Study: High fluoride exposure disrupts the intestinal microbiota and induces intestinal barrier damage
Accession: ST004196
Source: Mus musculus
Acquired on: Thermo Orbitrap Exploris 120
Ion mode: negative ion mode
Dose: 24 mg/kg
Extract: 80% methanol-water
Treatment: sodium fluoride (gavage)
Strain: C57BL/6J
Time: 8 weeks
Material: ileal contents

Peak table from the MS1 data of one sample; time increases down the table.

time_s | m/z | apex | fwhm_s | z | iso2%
289 | 525.2517 | 3.9e6 | 6 | 1 | -
289 | 485.2899 | 3.8e6 | 3 | 1 | -
289 | 288.6188 | 3.5e6 | 11 | - | -
289 | 939.4941 | 2.3e6 | 2 | 1 | 22
289 | 309.2064 | 1.9e6 | 2 | 1 | -
289 | 500.2913 | 1.7e6 | 2 | - | -
289 | 433.2587 | 1.5e6 | 2 | 1 | -
289 | 285.2064 | 9.6e5 | 4 | - | -
289 | 526.3032 | 8.4e5 | 12 | 1 | -
289 | 590.3242 | 7.4e5 | 2 | - | -
289 | 135.8945 | 6.8e5 | 10 | - | -
289 | 496.1086 | 6.4e5 | 2 | - | -
289 | 136.8913 | 1.8e6 | 10 | - | -
289 | 253.1440 | 1.5e6 | 3 | - | -
289 | 396.1838 | 9.8e5 | 2 | 1 | -
289 | 443.3156 | 1.7e6 | 3 | 1 | -
289 | 893.5764 | 1.7e6 | 3 | 1 | -
289 | 351.2170 | 9.6e5 | 4 | - | -
289 | 357.2636 | 8.0e5 | 3 | - | -
289 | 587.2306 | 6.4e5 | 3 | - | -
289 | 316.6319 | 5.5e5 | 10 | - | -
289 | 449.2896 | 3.2e6 | 2 | 1 | -
289 | 895.5909 | 1.3e6 | 3 | 1 | 22
289 | 937.6054 | 9.3e5 | 2 | 1 | -
289 | 505.3287 | 8.8e5 | 1 | - | -
289 | 549.2150 | 6.9e5 | 3 | 1 | -
290 | 533.3115 | 4.1e6 | 3 | 1 | -
290 | 618.2728 | 3.3e6 | 2 | 1 | -
290 | 899.5866 | 2.5e6 | 2 | 1 | 14
290 | 567.2256 | 2.2e6 | 2 | 1 | -
290 | 924.6233 | 1.7e6 | 2 | 1 | 77
290 | 265.1439 | 1.4e6 | 3 | - | -
290 | 243.1596 | 1.3e6 | 2 | - | -
290 | 968.6457 | 9.1e5 | 2 | 1 | -
290 | 287.6111 | 6.2e5 | 10 | - | -
290 | 488.2679 | 2.0e6 | 8 | 1 | -
290 | 554.3157 | 1.9e6 | 7 | 1 | -
290 | 472.1999 | 1.1e6 | 3 | 1 | -
290 | 390.2406 | 1.0e6 | 3 | 1 | -
290 | 112.9853 | 7.5e5 | 12 | - | -
290 | 128.0099 | 7.0e5 | 10 | - | -
290 | 624.2238 | 6.1e5 | 10 | - | -
290 | 417.2595 | 5.8e5 | 2 | - | -
290 | 561.3057 | 1.4e6 | 3 | 1 | -
290 | 538.3184 | 1.3e6 | 3 | 1 | -
290 | 485.2664 | 1.0e6 | 3 | - | -
290 | 70.1501 | 9.8e5 | 1 | - | -
290 | 690.3302 | 9.1e5 | 4 | 1 | -
290 | 655.4045 | 8.4e5 | 3 | 1 | -
290 | 923.5817 | 7.8e5 | 4 | - | -
290 | 965.5959 | 5.1e5 | 2 | 1 | -
291 | 952.6974 | 2.7e6 | 2 | 1 | 20
291 | 478.2623 | 1.5e6 | 5 | - | -
291 | 659.3421 | 1.3e6 | 3 | 1 | -
291 | 615.2259 | 1.3e6 | 3 | 1 | -
291 | 921.5710 | 1.1e6 | 4 | - | -
291 | 526.3202 | 7.8e5 | 1 | 1 | -
291 | 502.2892 | 7.1e5 | 3 | - | -
291 | 731.2724 | 3.2e6 | 3 | 1 | 18
291 | 841.5815 | 2.3e6 | 2 | 1 | 16
291 | 70.1503 | 1.7e6 | 2 | - | -
291 | 379.2477 | 5.8e5 | 5 | - | -
291 | 601.2460 | 5.4e5 | 4 | - | -
291 | 667.3244 | 5.3e5 | 3 | - | -
291 | 547.3267 | 1.3e6 | 3 | 1 | -
291 | 491.2094 | 8.3e5 | 3 | - | -
291 | 478.3163 | 7.1e5 | 2 | - | -
291 | 607.3471 | 6.6e5 | 3 | 1 | -
291 | 193.0866 | 6.4e5 | 2 | - | -
291 | 70.2618 | 5.4e5 | 3 | - | -
291 | 799.5700 | 4.3e6 | 3 | 1 | 18
291 | 783.5763 | 4.3e6 | 2 | 1 | 18
291 | 371.2064 | 2.7e6 | 2 | 1 | -
291 | 391.2842 | 2.6e6 | 2 | 1 | -
291 | 522.2519 | 2.0e6 | 6 | 1 | -
291 | 944.6240 | 1.1e6 | 2 | 1 | -
291 | 865.6184 | 8.6e5 | 2 | 1 | -
291 | 588.3084 | 6.8e5 | 2 | 1 | -
291 | 617.3313 | 5.2e5 | 4 | - | -
291 | 471.1318 | 5.1e5 | 3 | - | -
292 | 652.2569 | 4.3e6 | 2 | 1 | -
292 | 317.6398 | 5.3e5 | 10 | - | -
292 | 479.2651 | 5.1e5 | 5 | - | -
292 | 435.2742 | 1.3e6 | 2 | 1 | -
292 | 293.1753 | 9.7e5 | 2 | - | -
292 | 958.6031 | 3.9e6 | 3 | 1 | -
292 | 216.8533 | 3.6e6 | 10 | - | -
292 | 907.5938 | 1.4e6 | 4 | 1 | -
292 | 305.6256 | 6.3e5 | 2 | - | -
292 | 347.6393 | 5.2e5 | 8 | 2 | -
293 | 466.3067 | 1.7e6 | 11 | - | -
293 | 506.3477 | 1.5e6 | 2 | 1 | -
293 | 494.2942 | 9.5e5 | 3 | - | -
293 | 197.8075 | 9.5e5 | 2 | - | -
293 | 605.1139 | 9.0e5 | 1 | - | -
293 | 816.5106 | 7.6e5 | 2 | - | -
293 | 930.5683 | 7.6e5 | 2 | - | -
293 | 553.1946 | 7.5e5 | 1 | - | -
293 | 500.2530 | 6.9e5 | 1 | - | -
293 | 922.5734 | 6.3e5 | 4 | - | -
293 | 199.8045 | 6.0e5 | 1 | - | -
293 | 484.2755 | 5.8e5 | 3 | - | -
293 | 760.5356 | 5.8e5 | 1 | - | -
293 | 343.2479 | 3.3e6 | 2 | 1 | -
293 | 468.2591 | 3.0e6 | 2 | 1 | -
293 | 416.2103 | 1.7e6 | 5 | 1 | -
293 | 797.4511 | 1.5e6 | 2 | 1 | -
293 | 765.4604 | 1.4e6 | 1 | 1 | -
293 | 847.5119 | 1.3e6 | 1 | 1 | -
293 | 90.1714 | 1.2e6 | 1 | - | -
293 | 877.5122 | 1.1e6 | 2 | 1 | -
293 | 717.4929 | 1.1e6 | 2 | 1 | -
293 | 805.4548 | 1.1e6 | 2 | 1 | -
293 | 792.5064 | 1.1e6 | 2 | 1 | -
293 | 423.2742 | 1.0e6 | 1 | - | -
293 | 521.2052 | 9.8e5 | 2 | - | -
293 | 217.8534 | 9.0e5 | 10 | - | -
293 | 255.1595 | 7.8e5 | 2 | - | -
293 | 195.8105 | 7.1e5 | 2 | - | -
293 | 871.5796 | 7.0e5 | 1 | 1 | -
293 | 499.1090 | 6.9e5 | 2 | - | -
293 | 459.1138 | 5.2e5 | 6 | - | -
293 | 491.1039 | 5.0e5 | 3 | - | -
293 | 877.5819 | 2.8e6 | 1 | 1 | -
293 | 517.3164 | 2.7e6 | 2 | - | -
293 | 849.5231 | 1.3e6 | 2 | 1 | -
293 | 661.3570 | 7.6e5 | 2 | - | -
293 | 568.3298 | 5.2e5 | 4 | - | -
293 | 90.3953 | 2.7e6 | 1 | - | -
293 | 315.2536 | 1.5e6 | 1 | - | -
293 | 719.5067 | 1.3e6 | 2 | - | -
293 | 737.5184 | 7.9e5 | 2 | - | -
293 | 475.2663 | 6.9e5 | 1 | - | -
293 | 555.2102 | 6.1e5 | 2 | - | -
293 | 117.0190 | 5.6e5 | 13 | - | -
293 | 607.1288 | 5.1e5 | 1 | - | -
294 | 393.1735 | 1.8e6 | 7 | - | -
294 | 704.9021 | 1.4e6 | 4 | 2 | -
294 | 909.6090 | 1.1e6 | 3 | - | -
294 | 113.3208 | 8.2e5 | 3 | - | -
294 | 906.5726 | 6.7e5 | 3 | - | -
294 | 767.4767 | 2.3e6 | 4 | - | -
294 | 407.2435 | 1.6e6 | 4 | - | -
294 | 869.5743 | 1.0e6 | 3 | - | -
294 | 237.1126 | 9.6e5 | 4 | - | -
294 | 132.9231 | 3.8e6 | 3 | - | -
294 | 807.4679 | 2.3e6 | 4 | 1 | -
294 | 799.4650 | 1.9e6 | 4 | 1 | -
294 | 795.5283 | 1.2e6 | 5 | - | -
295 | 203.8941 | 2.3e6 | 3 | - | -
295 | 934.5015 | 1.2e6 | 4 | - | -
295 | 90.9536 | 1.6e6 | 2 | - | -
295 | 768.4776 | 1.3e6 | 4 | - | -
295 | 204.1449 | 1.2e6 | 3 | - | -
295 | 203.8876 | 8.5e5 | 3 | - | -
295 | 818.6263 | 8.2e5 | 3 | - | -
295 | 433.1886 | 6.1e5 | 6 | - | -
295 | 853.5436 | 3.7e6 | 4 | 1 | -
295 | 794.5226 | 2.3e6 | 5 | - | -
295 | 509.2091 | 1.9e6 | 3 | - | -
295 | 818.5268 | 1.8e6 | 4 | - | -
295 | 393.1863 | 1.2e6 | 4 | - | -
295 | 891.5581 | 8.3e5 | 5 | - | -
295 | 239.0593 | 7.1e5 | 3 | - | -
295 | 933.4984 | 1.4e6 | 4 | - | -
295 | 505.2097 | 1.2e6 | 3 | - | -
295 | 523.2204 | 1.2e6 | 4 | - | -
295 | 402.1826 | 6.5e5 | 4 | - | -
296 | 915.4894 | 1.3e6 | 4 | - | -
296 | 411.1834 | 9.0e5 | 8 | - | -
296 | 873.6077 | 3.3e6 | 3 | 1 | -
296 | 893.5739 | 3.0e6 | 2 | 1 | -
296 | 856.5947 | 1.1e6 | 2 | - | -
296 | 910.6112 | 7.4e5 | 2 | - | -
296 | 101.8206 | 5.5e5 | 4 | - | -
296 | 410.2876 | 1.5e6 | 4 | - | -
296 | 402.2035 | 1.4e6 | 6 | - | -
296 | 908.5970 | 1.1e6 | 3 | - | -
296 | 696.9052 | 1.0e6 | 2 | - | -
296 | 113.3222 | 9.0e5 | 3 | - | -
296 | 454.2463 | 8.7e5 | 2 | - | -
296 | 129.0190 | 6.6e5 | 3 | - | -
296 | 895.5913 | 2.8e6 | 3 | 1 | -
296 | 837.5492 | 2.6e6 | 4 | 1 | 28
296 | 819.5261 | 9.2e5 | 4 | - | -
297 | 932.5832 | 1.7e6 | 3 | 1 | -
297 | 831.4710 | 1.4e6 | 3 | 1 | -
297 | 737.5190 | 8.1e5 | 2 | - | -
297 | 594.3055 | 8.1e5 | 3 | - | -
297 | 916.4916 | 7.2e5 | 4 | 1 | -
297 | 937.5660 | 6.8e5 | 2 | - | -
297 | 715.4785 | 5.5e5 | 2 | - | -
297 | 461.3105 | 3.2e6 | 3 | 1 | -
297 | 307.1906 | 1.7e6 | 2 | - | -
297 | 500.7590 | 1.4e6 | 3 | - | -
297 | 857.5743 | 1.3e6 | 3 | - | -
297 | 607.1296 | 1.3e6 | 2 | - | -
297 | 465.3215 | 1.1e6 | 3 | 1 | -
297 | 555.2101 | 7.5e5 | 2 | - | -
297 | 265.1439 | 7.0e5 | 2 | - | -
297 | 495.2955 | 2.6e6 | 3 | 1 | -
297 | 877.5812 | 2.3e6 | 2 | 1 | -
297 | 693.2827 | 1.8e6 | 2 | 1 | -
297 | 485.2901 | 1.7e6 | 3 | 1 | -
297 | 475.2668 | 1.3e6 | 2 | - | -
297 | 425.1796 | 1.1e6 | 6 | - | -
297 | 532.2994 | 7.9e5 | 3 | - | -
297 | 333.2064 | 6.9e5 | 2 | - | -
297 | 717.4926 | 5.2e5 | 1 | - | -
298 | 315.2533 | 2.9e6 | 2 | 1 | -
298 | 343.2479 | 1.4e6 | 3 | 1 | -
298 | 88.8421 | 1.1e6 | 2 | - | -
298 | 745.2524 | 1.0e6 | 3 | 1 | -
298 | 267.1595 | 8.7e5 | 6 | - | -
298 | 361.1829 | 8.0e5 | 6 | - | -
298 | 88.9536 | 6.5e5 | 1 | - | -
298 | 523.1090 | 6.3e5 | 4 | - | -
298 | 479.3370 | 6.3e5 | 3 | - | -
298 | 735.5037 | 5.2e5 | 2 | - | -
298 | 459.1138 | 5.1e5 | 5 | - | -
298 | 487.3055 | 1.9e6 | 3 | 1 | -
298 | 478.2623 | 8.5e5 | 8 | - | -
298 | 295.6085 | 7.3e5 | 8 | - | -
298 | 617.3683 | 6.0e5 | 2 | - | -
298 | 494.2933 | 5.7e5 | 4 | - | -
298 | 515.3022 | 2.2e6 | 3 | 1 | -
298 | 549.2694 | 2.2e6 | 3 | 1 | -
298 | 492.7623 | 1.4e6 | 3 | 2 | -
298 | 591.1347 | 1.1e6 | 2 | 1 | -
298 | 449.2540 | 1.0e6 | 3 | - | -
298 | 985.6504 | 1.0e6 | 2 | 1 | -
298 | 643.3101 | 6.9e5 | 3 | 1 | -
298 | 569.2202 | 6.7e5 | 3 | - | -
298 | 555.3186 | 5.7e5 | 4 | - | -
298 | 797.5559 | 3.2e6 | 3 | 1 | -
298 | 509.2205 | 2.6e6 | 3 | 1 | 8
298 | 427.1416 | 1.4e6 | 2 | 1 | -
298 | 87.0648 | 1.4e6 | 2 | - | -
298 | 861.5872 | 1.4e6 | 2 | 1 | -
298 | 819.5534 | 1.0e6 | 2 | 1 | 70
298 | 526.3040 | 8.3e5 | 23 | - | -
298 | 781.5594 | 8.0e5 | 2 | - | -
298 | 891.5994 | 7.4e5 | 2 | - | -
298 | 719.5086 | 7.2e5 | 3 | 1 | -
298 | 599.2310 | 7.0e5 | 3 | 1 | -
298 | 87.1763 | 6.9e5 | 2 | - | -
298 | 279.6136 | 5.8e5 | 2 | - | -
298 | 436.2519 | 5.7e5 | 8 | - | -
299 | 863.5319 | 1.3e6 | 3 | 1 | -
299 | 518.3479 | 6.3e5 | 3 | 1 | -
299 | 117.9284 | 3.7e6 | 27 | - | -
299 | 427.2610 | 2.0e6 | 3 | 1 | 29
299 | 305.1239 | 1.4e6 | 15 | - | -
299 | 539.2152 | 1.1e6 | 3 | 1 | 32
299 | 459.2720 | 8.6e5 | 3 | 1 | -
299 | 661.2749 | 8.4e5 | 18 | - | -
299 | 349.2006 | 5.2e5 | 4 | - | -
299 | 467.2640 | 1.5e6 | 3 | 1 | -
299 | 944.6836 | 1.4e6 | 2 | 1 | 42
299 | 747.2669 | 7.6e5 | 3 | 1 | -
299 | 375.2163 | 5.5e5 | 6 | - | -
299 | 487.2358 | 5.3e5 | 7 | - | -
299 | 377.2323 | 5.2e5 | 5 | - | -
299 | 351.2166 | 5.2e5 | 3 | - | -
300 | 596.3216 | 1.6e6 | 4 | 1 | 11
300 | 289.1204 | 9.4e5 | 11 | - | -
300 | 552.3318 | 2.7e6 | 3 | 1 | -
300 | 197.8075 | 1.2e6 | 5 | - | -
300 | 625.3582 | 9.5e5 | 3 | 1 | -
300 | 609.3636 | 9.2e5 | 2 | 1 | -
300 | 471.2746 | 8.9e5 | 4 | 1 | -
300 | 305.1752 | 5.6e5 | 3 | - | -
300 | 763.4262 | 7.0e5 | 3 | 1 | -
300 | 495.3312 | 6.6e5 | 4 | 1 | -
300 | 385.2373 | 1.8e6 | 2 | - | -
300 | 473.3263 | 1.6e6 | 2 | 1 | -
300 | 509.3109 | 1.4e6 | 3 | 1 | -
300 | 253.1804 | 1.4e6 | 3 | 1 | -
300 | 195.8104 | 9.9e5 | 5 | - | -
300 | 431.2430 | 7.1e5 | 2 | - | -
300 | 624.2238 | 6.9e5 | 33 | 1 | -
300 | 547.3270 | 5.5e5 | 3 | 1 | -
300 | 399.3218 | 5.3e5 | 1 | - | -
301 | 548.2311 | 1.5e6 | 2 | 1 | -
301 | 645.3635 | 1.1e6 | 2 | 1 | -
301 | 313.2378 | 7.5e5 | 5 | - | -
301 | 199.8046 | 6.2e5 | 5 | - | -
301 | 305.6256 | 6.2e5 | 11 | - | -
301 | 347.6394 | 6.1e5 | 9 | - | -
301 | 601.2462 | 5.9e5 | 3 | 1 | -
301 | 288.6189 | 2.6e6 | 19 | - | -
301 | 362.2902 | 1.0e6 | 2 | - | -
301 | 483.2726 | 2.9e6 | 17 | 1 | -
301 | 89.0242 | 2.3e6 | 53 | - | -
301 | 297.1178 | 1.6e6 | 22 | - | -
301 | 863.6033 | 8.5e5 | 5 | 1 | -
301 | 480.2419 | 5.2e5 | 8 | - | -
302 | 556.3391 | 1.1e6 | 2 | - | -
302 | 788.6033 | 6.4e5 | 2 | 1 | -
302 | 449.1397 | 6.2e5 | 2 | - | -
302 | 539.2984 | 5.3e5 | 3 | - | -
302 | 620.2886 | 4.2e6 | 3 | 1 | 13
302 | 571.2361 | 2.8e6 | 2 | 1 | 12
302 | 404.2469 | 2.4e6 | 7 | 1 | -
302 | 943.6287 | 1.4e6 | 2 | - | -
302 | 633.3993 | 1.3e6 | 3 | 1 | -
302 | 992.6810 | 7.7e5 | 2 | 1 | -
302 | 505.3163 | 7.3e5 | 3 | - | -
302 | 617.3686 | 6.2e5 | 2 | - | -
302 | 417.1036 | 5.9e5 | 10 | - | -
302 | 877.5821 | 5.3e5 | 3 | - | -
302 | 879.5975 | 3.7e6 | 3 | 1 | 20
302 | 928.6500 | 1.2e6 | 3 | 1 | 26
303 | 459.2945 | 5.3e5 | 2 | - | -
303 | 473.2742 | 2.5e6 | 2 | 1 | -
303 | 469.2954 | 1.6e6 | 3 | 1 | -
303 | 971.6232 | 1.0e6 | 2 | 1 | -
303 | 731.2702 | 6.9e5 | 6 | 1 | -
303 | 599.2307 | 4.0e6 | 3 | 1 | -
303 | 403.2150 | 1.4e6 | 8 | - | -
303 | 493.3368 | 1.3e6 | 3 | 1 | -
303 | 512.2711 | 5.2e5 | 19 | - | -
303 | 463.3416 | 5.1e5 | 3 | - | -
304 | 91.0035 | 4.3e6 | 10 | - | -
304 | 483.3105 | 3.6e6 | 3 | 1 | -
304 | 907.5924 | 2.8e6 | 3 | 1 | 26
304 | 538.3524 | 1.6e6 | 2 | 1 | -
304 | 129.0554 | 6.3e5 | 35 | - | -
304 | 465.3206 | 5.4e5 | 3 | - | -
304 | 529.3156 | 1.8e6 | 2 | 1 | -
304 | 590.3243 | 1.6e6 | 3 | 1 | 43
304 | 891.5984 | 7.6e5 | 3 | 1 | -
304 | 507.2047 | 3.5e6 | 3 | 1 | 9
304 | 531.3316 | 2.6e6 | 3 | 1 | -
304 | 351.1817 | 1.5e6 | 3 | 1 | -
304 | 889.5812 | 1.3e6 | 2 | 1 | -
304 | 944.6289 | 1.0e6 | 4 | 1 | 48
304 | 489.1937 | 6.2e5 | 3 | - | -
304 | 389.2686 | 2.6e6 | 3 | 1 | -
304 | 797.5559 | 2.1e6 | 3 | 1 | -
304 | 645.3268 | 2.1e6 | 3 | - | -
304 | 425.2449 | 1.1e6 | 2 | - | -
304 | 893.6143 | 6.2e5 | 2 | 1 | -
304 | 461.3262 | 5.2e5 | 3 | - | -
305 | 816.5693 | 2.6e6 | 5 | 1 | -
305 | 305.1752 | 1.6e6 | 3 | 1 | -
305 | 473.3263 | 9.3e5 | 3 | - | -
305 | 546.3182 | 3.1e6 | 4 | 1 | 8
305 | 501.2853 | 8.1e5 | 3 | - | -
305 | 937.5693 | 7.6e5 | 4 | - | -
305 | 398.2537 | 1.3e6 | 3 | 1 | -
305 | 795.5402 | 1.3e6 | 2 | 1 | -
305 | 387.2534 | 1.2e6 | 3 | - | -
305 | 457.2957 | 9.5e5 | 4 | - | -
305 | 868.5916 | 8.6e5 | 1 | - | -
305 | 426.2033 | 8.6e5 | 10 | - | -
305 | 646.3301 | 7.9e5 | 3 | - | -
305 | 507.3318 | 5.7e5 | 3 | - | -
305 | 729.2570 | 2.5e6 | 3 | 1 | -
305 | 703.5138 | 1.9e6 | 2 | - | -
305 | 813.5506 | 1.6e6 | 2 | 1 | -
305 | 455.2771 | 8.5e5 | 2 | 1 | -
305 | 325.2012 | 7.5e5 | 3 | - | -
305 | 382.2588 | 5.2e5 | 4 | - | -
306 | 513.0880 | 2.1e6 | 2 | 1 | 15
306 | 701.4984 | 1.6e6 | 2 | 1 | -
306 | 407.1558 | 1.4e6 | 14 | - | -
306 | 381.2247 | 1.3e6 | 2 | 1 | -
306 | 461.1680 | 8.9e5 | 3 | 1 | 31
306 | 474.0793 | 7.6e5 | 3 | - | -
306 | 432.1368 | 7.0e5 | 3 | - | -
306 | 398.1998 | 5.3e5 | 7 | - | -
306 | 476.0759 | 8.1e5 | 2 | - | -
306 | 411.1675 | 7.2e5 | 2 | - | -
306 | 717.4925 | 6.0e5 | 5 | 1 | -
306 | 481.2987 | 6.0e5 | 27 | - | -
306 | 117.9284 | 4.2e6 | 1 | - | -
306 | 425.1998 | 3.1e6 | 11 | - | -
306 | 719.5088 | 2.0e6 | 3 | 1 | -
306 | 625.4675 | 1.9e6 | 2 | 1 | -
306 | 495.2961 | 1.2e6 | 3 | 1 | -
306 | 513.2886 | 1.1e6 | 23 | - | -
306 | 594.3213 | 8.4e5 | 3 | - | -
306 | 335.2221 | 7.6e5 | 6 | - | -
306 | 623.4513 | 7.4e5 | 2 | 1 | -
306 | 538.2470 | 5.2e5 | 6 | - | -
307 | 347.1985 | 2.9e6 | 3 | 1 | 28
307 | 411.1471 | 2.3e6 | 3 | 1 | -
307 | 859.5712 | 6.0e5 | 2 | 1 | -
307 | 400.2152 | 2.7e6 | 8 | - | -
307 | 783.5394 | 2.7e6 | 2 | 1 | -
307 | 384.2202 | 9.6e5 | 2 | - | -
307 | 383.1891 | 9.1e5 | 7 | - | -
307 | 721.9690 | 8.6e5 | 1 | - | -
307 | 635.3787 | 6.6e5 | 4 | 1 | -
307 | 571.2359 | 2.9e6 | 3 | 1 | 10
307 | 944.1302 | 2.3e6 | 1 | 1 | -
307 | 447.3107 | 2.3e6 | 3 | 1 | -
307 | 359.2221 | 2.2e6 | 3 | 1 | -
307 | 675.4538 | 1.5e6 | 2 | 2 | -
